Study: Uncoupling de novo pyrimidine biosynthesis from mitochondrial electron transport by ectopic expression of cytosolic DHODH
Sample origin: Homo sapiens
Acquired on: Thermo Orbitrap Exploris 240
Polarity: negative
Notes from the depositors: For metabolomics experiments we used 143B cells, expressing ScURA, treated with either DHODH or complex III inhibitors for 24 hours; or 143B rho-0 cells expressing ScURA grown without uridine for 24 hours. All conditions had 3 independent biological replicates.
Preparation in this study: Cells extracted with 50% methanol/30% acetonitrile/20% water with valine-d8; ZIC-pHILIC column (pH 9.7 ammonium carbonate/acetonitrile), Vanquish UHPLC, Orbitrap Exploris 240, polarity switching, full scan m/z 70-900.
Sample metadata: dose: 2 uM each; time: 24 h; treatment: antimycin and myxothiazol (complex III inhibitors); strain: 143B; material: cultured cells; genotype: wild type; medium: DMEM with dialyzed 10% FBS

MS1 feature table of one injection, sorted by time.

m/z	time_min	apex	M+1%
551.327	6.77	7.1e4	-
128.035	6.79	9.7e5	-
226.864	6.79	1.4e5	-
606.328	6.79	1.0e5	-
641.664	6.79	9.3e4	-
127.040	6.79	6.3e4	-
757.502	6.79	6.1e4	-
89.043	6.79	4.6e4	-
162.982	6.80	5.9e5	-
307.205	6.80	7.0e4	-
88.012	6.80	6.5e4	-
221.082	6.82	1.1e5	-
552.659	6.82	7.0e4	-
516.991	6.82	6.0e4	-
327.485	6.82	5.2e4	-
68.996	6.83	7.3e5	-
108.920	6.83	7.3e4	-
625.992	6.83	6.1e4	-
162.041	6.83	5.7e4	-
304.034	6.85	1.4e5	-
273.120	6.85	1.3e5	-
407.988	6.85	1.1e5	-
819.673	6.85	9.2e4	-
596.496	6.85	8.8e4	-
200.015	6.85	6.5e4	-
420.109	6.85	6.3e4	-
202.803	6.85	5.5e4	-
164.039	6.86	4.2e5	-
164.840	6.86	3.0e5	-
214.047	6.86	2.2e5	-
233.078	6.86	1.4e5	-
202.072	6.86	1.0e5	-
765.338	6.86	9.0e4	-
128.997	6.86	5.2e4	-
213.113	6.86	5.1e4	-
696.664	6.88	2.0e5	-
642.995	6.88	8.8e4	-
640.332	6.88	8.3e4	-
841.999	6.88	7.1e4	-
202.083	6.88	6.6e4	-
138.020	6.88	5.2e4	-
132.030	6.88	4.6e4	-
87.009	6.89	1.2e6	-
418.112	6.89	2.3e5	-
604.997	6.89	6.4e4	-
256.232	6.89	6.4e4	-
170.046	6.89	5.1e4	-
317.225	6.89	3.2e4	-
62.997	6.91	9.9e5	-
383.114	6.91	1.1e5	-
170.997	6.91	5.1e4	-
808.118	6.93	1.8e5	33
61.000	6.93	1.1e5	-
588.660	6.93	8.5e4	-
804.667	6.93	7.9e4	-
411.983	6.93	6.2e4	-
435.489	6.93	5.5e4	-
378.097	6.93	5.1e4	-
403.555	6.94	2.5e5	-
623.996	6.94	1.7e5	-
677.665	6.94	1.0e5	-
835.011	6.94	5.3e4	-
111.020	6.94	5.2e4	-
102.056	6.94	5.1e4	-
215.129	6.94	4.3e4	-
97.029	6.94	3.9e4	-
92.928	6.96	6.7e5	-
678.996	6.96	8.7e4	-
550.662	6.96	8.7e4	-
479.991	6.96	8.1e4	-
466.970	6.96	7.2e4	-
155.035	6.96	4.8e4	-
426.988	6.97	1.2e5	-
604.331	6.97	7.2e4	-
294.210	6.97	6.1e4	-
787.666	6.97	5.9e4	-
280.983	6.97	4.2e4	-
676.999	6.99	1.0e5	-
270.216	6.99	8.0e4	-
211.084	6.99	5.8e4	-
320.092	6.99	5.8e4	-
242.076	6.99	5.7e4	-
175.061	6.99	5.3e4	-
88.004	7.00	9.8e5	-
347.102	7.00	2.1e5	-
192.051	7.00	1.1e5	-
305.045	7.00	1.1e5	-
834.678	7.00	6.2e4	-
445.986	7.00	6.2e4	-
191.067	7.02	1.4e5	-
348.086	7.02	1.0e5	-
659.997	7.02	9.7e4	-
782.006	7.02	9.5e4	-
553.325	7.02	8.5e4	-
587.329	7.02	8.0e4	-
623.331	7.02	6.2e4	-
185.155	7.03	5.9e4	-
126.020	7.03	5.0e4	-
118.051	7.05	9.0e5	-
800.672	7.05	1.4e5	-
199.970	7.05	1.2e5	-
497.659	7.05	1.1e5	-
639.666	7.05	8.7e4	-
189.077	7.05	8.5e4	-
729.005	7.05	6.2e4	-
121.030	7.05	5.1e4	-
128.035	7.07	1.5e6	-
218.033	7.07	1.3e6	-
87.009	7.07	1.1e6	-
765.338	7.07	1.3e5	-
732.665	7.07	1.1e5	-
330.980	7.07	7.3e4	-
758.501	7.07	5.8e4	-
96.009	7.07	4.5e4	-
551.994	7.08	1.1e5	-
491.487	7.08	9.6e4	-
125.946	7.08	8.1e4	-
308.109	7.10	2.9e5	-
732.000	7.10	1.5e5	-
787.000	7.10	1.3e5	-
514.994	7.10	7.9e4	74
305.977	7.10	7.2e4	-
283.191	7.10	5.2e4	-
197.808	7.11	3.4e5	-
162.839	7.11	2.5e5	-
309.096	7.11	2.5e5	-
839.003	7.11	2.3e5	66
131.046	7.11	2.1e5	-
836.675	7.11	1.8e5	-
675.667	7.11	9.5e4	-
621.000	7.11	8.3e4	-
358.979	7.11	8.1e4	-
322.241	7.11	8.1e4	-
114.020	7.11	7.1e4	-
306.192	7.11	5.5e4	-
158.046	7.11	5.5e4	-
162.982	7.13	1.1e6	-
68.996	7.13	9.2e5	-
290.088	7.13	6.0e5	14
695.333	7.13	2.6e5	-
355.983	7.13	2.3e5	-
77.025	7.13	2.2e5	-
326.065	7.13	2.0e5	-
354.985	7.13	1.7e5	-
409.986	7.13	1.6e5	-
217.022	7.13	1.6e5	-
515.992	7.13	1.4e5	-
802.004	7.13	1.4e5	-
597.494	7.13	1.3e5	-
125.946	7.13	1.3e5	-
676.999	7.13	1.2e5	-
250.976	7.13	1.2e5	-
383.484	7.13	9.9e4	-
460.991	7.13	9.6e4	-
596.496	7.13	6.5e4	-
156.030	7.13	6.3e4	-
195.811	7.14	1.9e6	-
199.805	7.14	1.4e6	-
344.075	7.14	1.3e6	17
74.940	7.14	1.0e6	-
140.976	7.14	7.7e5	-
195.976	7.14	6.9e5	-
142.973	7.14	6.9e5	-
193.979	7.14	6.0e5	-
197.973	7.14	4.4e5	-
89.970	7.14	3.2e5	-
170.046	7.14	3.0e5	-
329.483	7.14	3.0e5	-
301.983	7.14	2.9e5	-
785.003	7.14	2.7e5	-
220.083	7.14	2.1e5	-
517.989	7.14	2.0e5	34
552.659	7.14	1.8e5	-
123.949	7.14	1.8e5	-
330.481	7.14	1.7e5	-
625.993	7.14	1.7e5	-
624.994	7.14	1.5e5	-
248.979	7.14	1.5e5	-
693.336	7.14	1.4e5	-
641.663	7.14	1.4e5	-
298.070	7.14	1.3e5	-
640.333	7.14	1.3e5	-
202.083	7.14	1.2e5	-
461.990	7.14	1.1e5	-
598.493	7.14	1.0e5	-
246.982	7.14	1.0e5	-
568.995	7.14	1.0e5	-
218.103	7.14	9.5e4	-
210.932	7.14	9.0e4	-
87.973	7.16	5.6e5	-
838.006	7.16	3.4e5	-
462.989	7.16	2.3e5	-
144.970	7.16	2.3e5	-
696.665	7.16	2.1e5	-
490.489	7.16	1.7e5	-
783.672	7.16	1.7e5	86
382.485	7.16	1.6e5	-
785.668	7.16	1.5e5	-
800.008	7.16	1.5e5	-
622.998	7.16	1.4e5	-
